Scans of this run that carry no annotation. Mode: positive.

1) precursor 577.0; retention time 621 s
[51.7,7%;117.0,7%;153.0,6%;224.9,7%;274.1,11%;362.9,7%;370.9,9%;564.8,7%;573.1,11%;574.1,12%;575.0,31%;575.1,7%;577.0,7%;577.0,100%]

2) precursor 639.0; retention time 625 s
[158.9,10%;179.0,13%;197.0,13%;206.9,10%;208.9,8%;224.9,100%;225.9,15%;242.9,11%;263.9,21%;285.1,8%;570.1,9%;637.0,11%;637.1,8%;639.2,10%]

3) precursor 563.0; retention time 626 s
[158.9,13%;226.8,33%;294.7,9%;356.9,11%;451.0,14%;452.0,17%;493.1,12%;493.2,9%;494.1,10%;536.9,10%;560.1,9%;561.0,26%;563.0,21%;563.1,100%]

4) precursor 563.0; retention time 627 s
[59.2,6%;158.9,20%;226.8,25%;449.0,7%;450.3,7%;451.0,9%;493.0,7%;501.1,8%;529.3,6%;560.0,9%;560.9,9%;561.0,12%;563.0,23%;563.0,100%]

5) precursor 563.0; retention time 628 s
[158.8,17%;226.8,78%;284.1,19%;336.9,21%;449.0,23%;451.0,38%;452.0,19%;493.0,21%;494.0,20%;501.0,17%;560.1,27%;561.0,50%;563.0,25%;563.0,100%]

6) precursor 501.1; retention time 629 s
[158.9,64%;226.8,54%;228.8,19%;230.8,25%;288.9,14%;298.7,15%;348.0,14%;382.9,14%;490.8,15%;499.0,23%;499.0,32%;499.1,15%;501.0,45%;501.1,100%]

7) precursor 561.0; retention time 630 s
[336.9,20%;449.0,30%;450.0,33%;492.7,9%;557.1,9%;558.1,16%;559.0,11%;559.0,14%;559.1,16%;559.1,19%;561.0,100%;561.1,12%;561.1,12%;561.2,10%]

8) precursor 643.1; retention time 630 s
[177.0,79%;190.0,27%;206.9,50%;224.9,36%;265.0,28%;285.6,27%;337.0,100%;409.0,35%;497.0,37%;583.1,33%;640.2,37%;641.1,41%;641.1,36%;643.1,52%]

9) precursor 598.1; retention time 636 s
[127.1,42%;180.9,83%;181.9,39%;198.9,42%;199.9,42%;283.1,38%;322.9,37%;338.1,65%;339.1,86%;460.0,36%;565.5,40%;594.2,65%;595.2,100%;596.1,43%]

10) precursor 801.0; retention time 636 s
[158.9,7%;354.7,6%;398.9,6%;402.9,6%;575.0,13%;599.1,6%;629.5,6%;745.0,6%;746.0,10%;746.0,6%;796.9,8%;797.1,8%;798.0,6%;801.0,100%]

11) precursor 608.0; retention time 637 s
[111.0,17%;123.0,20%;155.0,17%;200.8,18%;278.9,15%;284.1,15%;328.1,14%;419.9,15%;429.1,15%;495.0,17%;537.0,15%;573.5,21%;608.0,100%;608.1,17%]

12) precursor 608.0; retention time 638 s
[95.0,14%;132.9,14%;135.0,14%;179.0,16%;226.8,14%;327.1,16%;358.2,14%;470.4,14%;561.0,14%;574.9,17%;589.9,16%;605.0,14%;605.1,14%;608.0,100%]

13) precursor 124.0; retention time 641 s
[69.7,36%;86.2,14%;96.1,51%;107.0,73%;107.1,10%;108.0,50%;120.0,39%;121.0,52%;122.0,100%]

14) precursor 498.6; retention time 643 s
[90.9,12%;150.9,12%;158.9,39%;226.8,100%;241.0,11%;247.1,11%;251.0,15%;289.2,12%;362.7,15%;467.5,19%;495.7,12%;496.0,17%;497.0,11%;497.0,14%]

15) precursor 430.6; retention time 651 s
[90.9,42%;104.9,22%;124.0,33%;125.9,27%;158.9,100%;226.8,44%;233.0,24%;234.9,23%;294.9,26%;334.0,23%;372.0,31%;429.0,37%;431.0,70%;431.0,39%]

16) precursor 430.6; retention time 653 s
[137.0,34%;158.9,100%;166.1,27%;226.8,41%;272.0,24%;295.0,31%;350.5,26%;373.0,21%;408.4,26%;412.9,24%;427.9,21%;428.9,25%;429.0,34%;431.0,33%]

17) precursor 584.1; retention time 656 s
[119.0,51%;143.3,28%;174.9,33%;175.0,41%;215.0,29%;226.8,42%;230.8,30%;297.0,31%;450.9,34%;526.1,37%;581.0,37%;582.5,34%;584.0,30%;584.1,100%]

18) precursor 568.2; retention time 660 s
[80.3,12%;139.7,16%;148.4,12%;158.9,21%;175.5,14%;180.9,12%;226.8,73%;227.8,20%;283.1,48%;284.1,49%;302.1,14%;311.1,32%;312.1,54%;568.2,100%]

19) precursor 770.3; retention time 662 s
[167.9,22%;183.9,100%;226.8,73%;278.9,59%;279.9,26%;296.9,41%;297.9,24%;315.0,21%;362.7,53%;430.6,42%;766.9,38%;767.1,32%;768.0,31%;768.1,25%]

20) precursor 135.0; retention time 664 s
[51.3,30%;78.1,15%;80.0,28%;85.5,41%;106.0,45%;118.0,39%;120.0,75%;121.0,100%;122.0,30%;131.9,12%]

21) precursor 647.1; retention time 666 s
[50.9,25%;221.0,24%;226.8,25%;279.0,22%;318.1,24%;362.0,23%;378.7,24%;534.0,22%;643.0,29%;643.1,24%;644.2,24%;645.0,26%;645.0,31%;647.1,100%]

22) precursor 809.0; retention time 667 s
[183.9,86%;226.8,61%;296.9,51%;362.7,32%;408.9,49%;805.0,35%;806.0,46%;806.0,42%;806.0,36%;807.0,32%;807.1,38%;807.2,32%;809.0,100%;809.2,32%]

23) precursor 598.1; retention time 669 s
[100.1,7%;139.5,7%;226.8,15%;247.0,8%;268.8,7%;283.1,13%;339.1,7%;564.4,7%;594.4,7%;594.9,7%;595.2,10%;598.0,12%;598.0,8%;598.1,100%]

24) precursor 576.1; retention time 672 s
[117.0,32%;122.0,29%;179.1,30%;193.1,33%;201.0,41%;257.0,100%;274.1,53%;275.1,58%;284.1,36%;342.6,35%;507.0,29%;542.0,34%;573.0,33%;576.0,50%]

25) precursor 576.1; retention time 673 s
[119.0,97%;145.0,71%;147.0,62%;159.0,82%;173.0,63%;194.7,68%;231.1,59%;257.1,88%;274.1,78%;284.1,81%;292.1,92%;573.1,100%;573.1,74%;574.1,73%]

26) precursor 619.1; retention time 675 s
[140.0,17%;193.0,18%;207.0,17%;226.8,18%;260.9,16%;468.6,17%;529.0,18%;615.8,20%;616.1,21%;616.3,18%;617.0,38%;618.9,21%;619.0,26%;619.1,100%]

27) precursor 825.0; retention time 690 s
[158.9,63%;163.9,21%;226.6,22%;226.8,100%;255.0,24%;280.0,40%;477.0,81%;477.4,21%;479.0,22%;520.0,21%;651.0,23%;758.0,38%;825.2,22%;825.2,34%]

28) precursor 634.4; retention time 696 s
[53.7,10%;81.0,10%;158.9,19%;158.9,10%;181.7,10%;226.8,100%;227.8,14%;361.1,14%;362.7,18%;415.1,10%;519.0,10%;631.1,49%;632.1,17%;632.6,10%]

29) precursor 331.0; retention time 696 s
[80.5,37%;128.9,39%;162.1,13%;182.9,31%;194.9,13%;211.9,37%;242.9,35%;261.0,26%;312.1,32%;329.0,75%;329.2,30%;331.0,100%]

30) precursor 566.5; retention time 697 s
[48.3,6%;158.9,23%;226.8,100%;227.8,13%;255.0,7%;284.1,9%;311.1,10%;312.1,8%;353.0,8%;362.7,10%;406.9,7%;563.0,20%;564.0,13%;565.0,9%]

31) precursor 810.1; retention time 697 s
[65.2,30%;180.1,30%;183.9,72%;255.0,31%;274.1,28%;275.0,37%;292.1,39%;399.1,36%;452.1,100%;611.0,27%;630.1,40%;631.1,32%;810.0,35%;810.1,50%]

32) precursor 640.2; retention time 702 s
[226.8,33%;237.1,26%;265.1,23%;311.1,46%;311.1,26%;329.0,23%;336.9,23%;356.1,34%;370.9,30%;407.3,23%;571.1,23%;579.2,23%;640.0,31%;640.2,100%]

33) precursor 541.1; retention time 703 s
[207.0,15%;244.9,18%;256.1,16%;270.8,18%;276.9,17%;300.1,16%;311.1,20%;369.1,18%;431.0,16%;470.0,15%;499.0,20%;538.2,16%;541.0,30%;541.1,100%]

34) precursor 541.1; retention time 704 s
[226.8,22%;289.0,23%;311.1,22%;320.9,20%;331.0,22%;335.0,20%;478.9,20%;522.1,21%;525.8,25%;539.0,21%;539.1,53%;540.9,21%;541.1,100%;541.2,24%]

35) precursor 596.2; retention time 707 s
[46.3,4%;155.0,4%;159.0,6%;177.0,4%;260.0,4%;283.1,4%;311.1,48%;312.1,44%;313.1,9%;330.1,9%;331.1,6%;593.1,5%;593.1,6%;596.2,100%]

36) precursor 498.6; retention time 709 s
[90.9,16%;119.0,9%;158.9,100%;158.9,11%;160.8,9%;165.0,9%;226.8,74%;227.8,9%;230.8,14%;230.8,9%;364.9,10%;426.9,9%;428.9,11%;496.5,9%]

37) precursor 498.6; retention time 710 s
[78.4,12%;111.6,10%;139.9,11%;157.0,14%;158.9,100%;226.8,61%;227.8,10%;236.9,11%;254.9,12%;297.0,9%;331.1,10%;342.1,10%;496.0,14%;497.0,11%]

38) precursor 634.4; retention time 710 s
[51.5,8%;67.5,8%;158.9,21%;226.8,100%;227.8,10%;228.8,9%;245.0,8%;295.4,8%;362.7,8%;368.7,11%;631.0,7%;631.1,11%;634.1,7%;634.2,8%]

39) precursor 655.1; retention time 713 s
[100.0,15%;123.0,14%;132.9,14%;180.0,14%;226.7,15%;226.8,26%;323.0,14%;350.9,15%;589.1,21%;590.1,18%;612.1,14%;653.1,20%;655.1,100%;655.1,45%]

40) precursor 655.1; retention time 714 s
[65.0,19%;135.0,17%;226.8,27%;228.8,16%;288.1,18%;373.0,16%;382.7,18%;389.0,18%;558.8,17%;589.1,45%;623.4,23%;652.0,28%;655.1,100%;655.2,28%]

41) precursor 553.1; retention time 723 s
[158.9,53%;174.9,25%;207.0,31%;211.0,26%;216.8,27%;226.8,31%;268.1,26%;268.1,27%;281.6,25%;550.2,52%;550.5,27%;550.9,38%;551.0,46%;553.1,100%]

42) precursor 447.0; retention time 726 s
[158.9,25%;188.9,18%;193.0,17%;242.8,17%;262.9,17%;276.9,17%;308.9,16%;426.5,19%;443.6,18%;444.9,18%;445.0,18%;445.0,17%;445.1,29%;447.0,100%]

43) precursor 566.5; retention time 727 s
[57.8,6%;120.9,7%;123.0,8%;130.8,6%;158.9,32%;226.8,100%;284.1,9%;362.7,6%;430.6,6%;545.5,6%;563.0,6%;564.0,9%;564.9,6%;565.0,10%]

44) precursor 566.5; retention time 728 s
[70.6,4%;117.6,5%;153.9,4%;158.9,21%;226.8,100%;248.9,4%;266.1,4%;308.8,4%;312.1,5%;562.2,4%;563.0,8%;563.2,4%;564.0,6%;565.0,6%]

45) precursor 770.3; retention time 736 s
[158.9,24%;183.9,100%;187.0,13%;210.4,15%;226.8,95%;227.8,24%;256.9,27%;294.7,18%;362.7,64%;430.6,49%;765.9,14%;767.0,16%;768.1,13%;768.2,13%]

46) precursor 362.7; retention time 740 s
[90.9,15%;107.0,15%;150.0,15%;158.9,46%;190.9,13%;226.8,100%;227.8,14%;242.9,17%;275.0,15%;360.9,16%;361.0,19%;361.0,21%;362.9,14%;363.0,26%]

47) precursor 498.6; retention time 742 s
[57.1,12%;89.9,12%;102.6,12%;113.9,15%;118.2,14%;158.9,100%;159.9,14%;226.8,38%;228.8,19%;258.1,13%;298.7,12%;359.0,15%;368.0,15%;496.0,26%]

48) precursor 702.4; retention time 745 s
[94.5,7%;158.9,12%;224.8,7%;226.8,100%;227.8,9%;237.0,6%;294.7,6%;362.6,6%;362.7,30%;430.6,9%;494.9,9%;698.5,6%;699.2,9%;700.0,6%]

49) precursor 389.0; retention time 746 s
[48.0,20%;161.0,22%;184.9,20%;250.0,19%;295.0,15%;296.1,18%;305.7,18%;343.0,23%;363.0,18%;369.9,16%;386.9,22%;387.0,21%;388.9,18%;389.0,100%]

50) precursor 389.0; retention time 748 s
[188.9,14%;213.7,15%;233.0,11%;271.0,19%;289.0,14%;329.9,16%;332.0,15%;332.9,14%;351.7,15%;370.8,13%;371.9,13%;387.0,20%;389.0,100%;389.0,12%]

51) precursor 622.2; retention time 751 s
[68.7,15%;158.9,18%;216.8,24%;226.8,17%;311.1,71%;338.1,73%;356.1,34%;362.7,19%;503.0,21%;504.1,17%;620.0,21%;620.4,17%;620.5,21%;622.2,100%]

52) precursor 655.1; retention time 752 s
[109.3,32%;134.9,49%;158.9,56%;159.9,30%;300.1,32%;311.0,32%;311.1,31%;318.1,34%;371.0,34%;381.0,32%;382.8,31%;391.0,35%;653.1,51%;655.1,100%]

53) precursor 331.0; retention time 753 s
[121.0,49%;151.8,27%;240.1,17%;325.6,5%;329.0,12%;331.0,100%]

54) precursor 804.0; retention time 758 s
[50.8,46%;122.0,44%;136.2,39%;139.0,40%;185.0,39%;362.7,89%;499.6,44%;511.0,42%;535.0,40%;592.1,39%;782.0,41%;800.1,61%;801.1,49%;804.0,100%]

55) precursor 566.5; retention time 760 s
[140.5,7%;151.9,10%;158.9,39%;159.9,7%;184.6,8%;226.8,100%;227.8,15%;284.1,8%;311.1,10%;362.7,11%;541.1,9%;563.0,12%;564.0,7%;565.0,10%]

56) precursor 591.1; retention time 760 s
[113.0,11%;132.9,11%;158.9,10%;177.0,11%;222.0,10%;226.8,13%;262.1,18%;274.0,11%;286.1,10%;312.1,15%;433.1,10%;531.0,10%;589.0,17%;591.1,100%]

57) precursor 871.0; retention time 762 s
[169.0,31%;185.0,28%;197.0,28%;226.8,69%;277.0,29%;296.9,35%;322.0,51%;360.9,31%;430.6,45%;592.9,39%;804.0,32%;867.0,27%;871.0,100%;871.2,36%]

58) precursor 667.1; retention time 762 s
[100.5,14%;137.0,14%;226.8,24%;341.1,15%;383.0,15%;384.0,16%;510.2,17%;511.2,22%;607.0,15%;663.4,14%;664.1,22%;665.1,26%;666.7,14%;667.1,100%]

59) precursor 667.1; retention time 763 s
[121.6,15%;226.8,38%;301.0,17%;310.9,17%;338.1,17%;340.1,15%;430.6,19%;510.2,23%;663.0,15%;664.1,23%;665.0,16%;665.1,35%;667.1,100%;667.1,21%]

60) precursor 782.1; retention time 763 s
[56.2,18%;133.4,17%;183.9,35%;226.8,26%;234.9,27%;252.9,100%;270.9,55%;382.9,25%;509.1,17%;592.1,22%;713.2,19%;779.2,27%;779.2,21%;782.1,25%]

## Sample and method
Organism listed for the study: Bryozoans and Tunicates
MS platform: maXis
Study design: Benthic interaction samples (mostly bryozoans and tunicates) were collected from ARMS plates in Moorea.
Preparation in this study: Extracted with ethyl acetate and methanol; UPLC-MS/MS on a Bruker maXis qTOF.
Method: UPLC-MS/MS qTOF maXis
Setting: ARMS plates, Moorea, Pacific Ocean
Extract: ethyl acetate and methanol
Title: Moorea Interactions 2014 UPLC-MS/MS qTOF Maxis
Tags: Test complete submission
Accession: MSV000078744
